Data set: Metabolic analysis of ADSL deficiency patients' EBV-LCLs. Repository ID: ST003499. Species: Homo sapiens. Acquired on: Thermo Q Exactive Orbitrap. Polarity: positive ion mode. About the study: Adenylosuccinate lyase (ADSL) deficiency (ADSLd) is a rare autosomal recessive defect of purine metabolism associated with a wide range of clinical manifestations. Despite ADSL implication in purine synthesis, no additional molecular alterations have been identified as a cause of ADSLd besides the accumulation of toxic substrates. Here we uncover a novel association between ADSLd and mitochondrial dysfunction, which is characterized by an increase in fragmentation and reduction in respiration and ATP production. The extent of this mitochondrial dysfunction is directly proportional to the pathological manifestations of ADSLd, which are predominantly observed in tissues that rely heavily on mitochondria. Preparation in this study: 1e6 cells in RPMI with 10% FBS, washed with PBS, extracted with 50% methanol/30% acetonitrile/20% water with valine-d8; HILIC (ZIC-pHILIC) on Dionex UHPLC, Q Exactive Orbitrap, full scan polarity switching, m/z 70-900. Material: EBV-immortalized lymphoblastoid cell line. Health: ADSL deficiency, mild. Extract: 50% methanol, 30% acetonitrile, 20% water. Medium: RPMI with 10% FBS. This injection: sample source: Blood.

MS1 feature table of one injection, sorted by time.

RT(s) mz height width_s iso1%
630 111.067 2.4e5 44 -
630 204.087 1.9e5 20 -
630 203.103 1.1e5 13 -
630 158.173 1.0e5 20 -
630 154.086 8.6e4 10 -
630 273.167 8.4e4 15 -
630 158.118 8.0e4 9 -
630 226.068 7.3e4 11 -
630 264.160 7.2e4 8 -
631 131.082 2.4e5 16 -
631 173.092 2.1e5 39 -
631 392.034 1.7e5 5 -
631 185.092 1.2e5 15 -
631 286.151 1.2e5 5 -
631 105.954 1.2e5 10 -
631 158.097 1.1e5 40 -
631 430.071 1.1e5 16 -
631 280.165 8.5e4 18 -
631 74.060 8.4e4 13 -
631 335.158 7.6e4 16 -
631 370.234 7.4e4 9 -
632 370.052 3.1e5 13 -
632 127.050 2.1e5 26 -
632 104.075 2.1e5 10 -
632 139.050 1.9e5 18 -
632 193.134 1.5e5 45 -
632 288.225 1.3e5 43 -
632 105.068 1.2e5 9 -
632 168.123 1.2e5 24 -
632 180.159 1.2e5 16 -
632 432.069 1.2e5 10 -
632 175.108 1.1e5 42 -
632 174.113 1.1e5 9 -
632 202.922 1.0e5 8 -
632 206.140 9.8e4 18 -
632 275.258 9.4e4 15 -
632 191.128 9.2e4 20 -
632 232.041 8.7e4 5 -
632 174.992 8.6e4 11 -
632 172.133 8.4e4 25 -
632 317.154 7.5e4 16 -
633 176.103 2.4e5 13 -
633 637.135 2.0e5 13 -
633 198.124 1.9e5 19 -
633 256.175 1.3e5 16 -
633 156.102 1.2e5 18 -
633 185.129 1.2e5 30 -
633 186.113 1.1e5 11 -
633 110.060 1.0e5 15 -
633 155.082 1.0e5 15 -
633 130.123 1.0e5 11 -
633 154.044 9.6e4 13 -
633 496.421 9.5e4 24 -
633 219.098 8.8e4 10 -
633 215.023 8.1e4 8 -
635 220.082 7.6e5 11 -
635 426.048 4.6e5 9 -
635 193.095 2.5e5 10 -
635 184.097 1.1e5 21 -
635 520.333 1.1e5 38 -
635 212.182 9.9e4 11 -
635 270.181 9.5e4 13 -
635 237.911 9.1e4 36 -
635 101.107 8.4e4 19 -
635 610.183 8.2e4 25 -
636 98.984 3.1e5 20 -
636 212.115 1.3e5 6 -
636 123.092 1.2e5 16 -
636 365.105 1.2e5 24 -
636 234.065 1.1e5 19 -
636 190.050 1.1e5 11 -
636 399.145 9.7e4 12 -
637 101.060 5.4e5 13 -
637 233.915 4.9e5 29 -
637 233.059 3.8e5 14 -
637 329.174 3.6e5 8 -
637 374.037 3.3e5 30 -
637 295.096 2.6e5 8 -
637 212.060 2.1e5 9 -
637 681.120 1.9e5 9 -
637 369.005 1.8e5 9 -
637 242.063 1.5e5 9 -
637 244.118 1.4e5 19 -
637 297.148 1.3e5 14 -
637 140.070 1.1e5 25 -
637 235.075 7.2e4 15 -
638 615.175 4.4e5 9 -
638 659.138 3.4e5 11 -
638 212.109 2.8e5 31 -
638 176.092 2.4e5 38 -
638 401.195 2.3e5 6 -
638 188.092 2.1e5 25 -
638 77.022 2.0e5 11 -
638 358.164 1.9e5 9 -
638 333.169 1.5e5 15 -
638 370.005 1.4e5 5 -
638 161.092 1.2e5 19 -
638 84.042 8.8e4 9 -
640 541.161 8.2e5 10 24
640 637.157 4.7e5 9 -
640 382.201 3.0e5 18 -
640 148.040 2.8e5 13 -
640 76.021 2.1e5 11 -
640 162.022 2.0e5 7 -
640 205.118 1.9e5 11 -
640 162.984 1.5e5 13 -
640 306.181 9.4e4 33 -
641 106.050 8.9e5 11 -
641 148.042 7.5e5 11 -
641 81.045 6.0e5 128 -
641 346.047 5.7e5 9 -
641 235.634 4.2e5 11 -
641 98.984 2.8e5 5 -
641 117.066 2.5e5 24 -
641 103.955 2.5e5 26 -
641 245.059 2.2e5 7 -
641 100.022 7.2e4 6 -
642 306.075 2.7e5 11 -
642 131.047 2.2e5 9 -
642 308.032 1.8e5 9 -
643 90.055 6.3e5 35 -
643 252.108 4.2e5 11 -
643 172.060 3.2e5 11 -
643 383.217 1.7e5 21 -
645 190.071 7.5e5 11 -
645 131.034 5.6e5 10 -
645 195.088 5.3e5 62 -
645 423.183 4.4e5 16 -
645 189.087 3.5e5 12 -
645 191.111 2.9e5 50 -
645 258.110 2.9e5 15 -
645 212.068 2.1e5 9 -
645 227.034 2.1e5 11 -
645 317.096 1.9e5 5 -
645 212.118 1.4e5 6 -
646 686.098 6.5e5 11 32
646 148.051 4.9e5 11 -
646 329.149 4.1e5 10 -
646 428.037 3.9e5 11 -
646 148.070 3.4e5 7 -
646 170.042 2.9e5 10 -
646 73.790 2.2e5 10 -
646 320.243 1.8e5 21 -
646 212.012 1.8e5 14 -
646 73.789 1.5e5 11 -
646 247.094 1.3e5 20 -
646 430.072 1.2e5 6 -
647 542.069 6.3e5 11 33
647 213.094 5.9e5 46 -
647 361.059 4.4e5 11 -
647 98.984 3.3e5 11 -
647 339.077 2.6e5 9 -
647 132.054 2.2e5 11 -
647 145.134 2.0e5 47 -
647 268.060 1.9e5 6 -
647 212.113 1.8e5 44 -
647 332.999 1.7e5 21 -
647 168.069 1.6e5 13 -
647 354.285 1.4e5 14 -
647 95.024 1.3e5 13 -
647 154.086 1.2e5 15 -
647 273.167 1.2e5 15 -
647 226.038 9.4e4 7 -
647 233.051 9.4e4 5 -
648 212.087 9.1e5 21 -
648 194.118 4.8e5 33 -
648 157.097 3.8e5 43 -
648 215.094 3.7e5 44 -
648 175.071 3.4e5 9 -
648 196.080 3.0e5 28 -
648 148.111 2.6e5 13 -
648 112.051 2.6e5 11 -
648 203.114 2.0e5 4 -
648 257.149 1.9e5 45 -
648 126.137 1.7e5 39 -
648 236.149 1.4e5 19 -
648 131.082 1.4e5 18 -
648 170.081 1.4e5 43 -
648 217.118 1.4e5 11 -
648 126.091 1.3e5 23 -
648 228.269 1.1e5 34 -
650 252.144 5.4e5 132 -
650 244.166 5.1e5 14 -
650 227.114 5.0e5 11 -
650 200.165 2.9e5 24 -
650 300.202 2.4e5 25 -
650 383.041 2.0e5 6 -
650 202.107 1.9e5 50 -
650 212.181 1.5e5 18 -
650 233.077 1.4e5 9 -
650 199.108 1.3e5 37 -
650 170.118 1.3e5 16 -
650 110.060 1.3e5 8 -
650 103.087 1.2e5 14 -
650 180.102 1.2e5 39 -
650 174.113 1.1e5 25 -
650 177.055 1.1e5 20 -
650 117.074 1.1e5 13 -
650 174.992 1.1e5 16 -
650 198.053 1.1e5 5 -
651 272.172 5.5e5 14 -
651 238.045 2.9e5 11 -
651 252.049 2.3e5 16 -
651 473.120 2.1e5 10 -
651 427.153 1.8e5 16 -
651 205.109 1.6e5 6 -
651 298.097 1.5e5 21 -
651 449.133 1.5e5 6 -
651 232.118 1.1e5 26 -
651 218.102 1.0e5 16 -
651 231.134 9.7e4 25 -
651 348.029 8.8e4 13 -
651 286.201 8.6e4 13 -
651 372.187 8.4e4 19 -
651 142.123 7.5e4 20 -
652 214.006 3.7e5 8 -
652 180.159 1.4e5 16 -
652 246.134 1.3e5 19 -
652 236.081 1.3e5 13 -
652 234.065 1.2e5 14 -
652 342.202 1.2e5 10 -
652 158.173 1.1e5 20 -
652 206.140 1.0e5 18 -
652 215.125 1.0e5 15 -
652 226.107 9.4e4 9 -
652 173.081 9.0e4 15 -
652 225.123 8.6e4 19 -
652 74.060 7.8e4 18 -
653 261.121 3.9e5 36 -
653 526.431 1.3e5 15 -
653 232.041 1.2e5 15 -
653 111.044 1.1e5 25 -
653 236.113 1.1e5 38 -
653 167.107 1.1e5 11 -
653 270.181 1.1e5 15 -
653 432.068 1.0e5 9 -
653 107.070 9.6e4 21 -
653 206.102 9.2e4 34 -
653 268.154 9.1e4 14 -
653 188.055 8.9e4 6 -
653 260.027 8.9e4 6 -
653 247.129 8.5e4 14 -
653 197.117 8.4e4 19 -
653 101.073 8.3e4 21 -
653 244.079 8.3e4 10 -
653 235.075 7.1e4 19 -
655 128.954 7.8e5 9 -
655 275.104 4.9e5 77 -
655 405.200 2.6e5 15 -
655 212.078 1.6e5 8 -
655 168.946 1.3e5 10 -
655 130.123 1.2e5 23 -
655 271.166 1.2e5 48 -
655 137.984 1.1e5 14 -
655 182.081 9.9e4 11 -
655 234.918 9.8e4 5 -
655 87.092 9.6e4 29 -
655 295.166 9.2e4 21 -
655 360.047 8.7e4 13 -
655 335.158 8.6e4 10 -
655 191.093 7.3e4 11 -
656 339.621 1.4e5 10 -
656 146.165 1.2e5 14 -
656 123.092 1.1e5 20 -
656 461.139 9.9e4 14 -
656 251.175 8.1e4 38 -
656 251.164 7.4e4 14 -
656 168.102 7.2e4 11 -
657 212.128 2.3e5 9 -
657 139.050 1.4e5 5 -
657 148.087 1.2e5 21 -
657 160.181 9.9e4 10 -
657 309.204 9.9e4 10 -
657 195.032 9.1e4 6 -
657 235.154 9.0e4 9 -
657 226.069 8.7e4 10 -
657 208.128 8.5e4 16 -
657 198.186 8.2e4 18 -
658 199.991 3.3e5 11 -
658 239.983 2.2e5 5 -
658 333.177 1.4e5 8 -
658 447.160 1.3e5 14 -
658 380.337 1.3e5 39 -
658 222.170 1.2e5 48 -
658 350.327 1.1e5 20 -
658 144.102 1.0e5 9 -
658 190.050 9.7e4 18 -
658 305.955 9.5e4 6 -
658 142.948 9.5e4 13 -
658 200.128 7.8e4 24 -
660 98.984 4.1e5 6 -
660 355.010 2.8e5 6 -
660 219.098 1.8e5 9 -
660 198.112 1.5e5 16 -
660 358.050 1.2e5 6 -
660 72.081 1.1e5 9 -
660 156.102 9.9e4 26 -
660 183.113 8.4e4 13 -
661 333.028 3.3e5 8 -
661 113.071 1.6e5 6 -
661 156.138 1.6e5 14 -
661 280.165 1.2e5 5 -
661 134.081 1.2e5 9 -
661 102.068 1.1e5 13 -
661 203.103 1.1e5 20 -
661 637.135 1.0e5 9 -
662 198.085 5.1e5 9 -
662 157.061 2.4e5 13 -
662 127.050 2.2e5 20 -
662 74.024 1.7e5 6 -
662 149.117 1.7e5 41 -
662 204.123 1.2e5 11 -
664 184.003 8.4e5 6 -
664 88.039 6.6e5 9 -
664 162.076 5.4e5 8 -
664 116.034 3.4e5 9 -
664 168.066 1.7e5 9 -
665 129.102 6.6e5 89 -
665 361.075 5.0e5 10 -
665 473.139 4.3e5 15 -
665 383.056 2.4e5 11 -
665 187.108 2.1e5 28 -
666 184.055 8.1e5 4 -
666 270.148 4.7e5 24 -
666 606.248 3.9e5 5 -
666 184.115 3.6e5 14 -
666 184.030 3.6e5 10 -
666 183.870 2.8e5 11 -
666 184.132 2.5e5 7 -
666 491.157 2.2e5 6 -
667 263.050 5.9e5 16 -
667 377.150 3.6e5 9 -
669 550.206 5.0e5 5 -
669 339.108 4.6e5 9 -
669 308.579 3.5e5 9 -
669 242.126 2.9e5 10 -
669 428.179 2.7e5 5 -
669 469.071 2.6e5 7 -
669 531.136 1.4e5 18 -
669 80.973 1.1e5 10 -
670 245.113 8.6e5 13 -
670 449.088 6.0e5 11 -
670 297.588 5.2e5 9 -
670 160.097 4.8e5 202 -
670 166.026 4.4e5 14 -
670 340.028 3.0e5 16 -
670 183.468 2.5e5 9 -
670 86.095 1.7e5 15 -
670 411.103 1.5e5 11 -
670 71.072 1.4e5 9 -
670 91.979 1.1e5 12 -
671 222.029 7.9e5 15 -
671 495.121 5.9e5 16 -
671 140.011 5.3e5 15 -
671 399.133 2.3e5 14 -
672 311.599 5.1e5 6 -
672 86.096 3.8e5 14 -
672 403.132 3.8e5 6 -
672 433.117 3.2e5 9 -
672 119.118 2.6e5 9 -
672 431.154 2.5e5 4 -
672 109.076 1.2e5 28 -
672 281.057 1.1e5 16 -
672 382.201 9.2e4 13 -
674 656.253 8.3e5 10 19
674 184.104 5.0e5 15 -
674 145.134 2.7e5 8 -
675 184.057 6.7e5 18 -
675 212.085 4.2e5 63 -
675 384.115 2.4e5 4 -
676 427.154 2.3e5 14 -
676 212.080 1.9e5 14 -
676 123.092 1.6e5 8 -
677 166.117 2.7e5 73 -
677 244.118 1.4e5 5 -
679 192.032 7.8e5 13 -
679 576.193 3.8e5 10 -
679 212.104 3.5e5 9 -
679 268.030 3.5e5 15 -
679 365.106 3.2e5 11 -
679 339.621 3.0e5 6 -
679 252.048 2.1e5 21 -
679 333.169 1.8e5 28 -
679 134.081 1.7e5 15 -
679 232.040 1.5e5 14 -
679 212.109 1.3e5 8 -
679 204.123 1.3e5 69 -
680 336.140 2.8e5 6 -
680 146.027 2.5e5 9 -
680 313.176 2.4e5 162 -
680 225.135 2.1e5 271 -
680 360.150 1.8e5 9 -
680 168.123 1.6e5 14 -
680 186.053 1.1e5 8 -
680 214.144 9.8e4 6 -
680 328.160 9.5e4 20 -
681 321.140 8.8e5 10 15
681 275.104 7.3e5 42 -
681 146.092 1.8e5 76 -
681 169.058 1.3e5 15 -
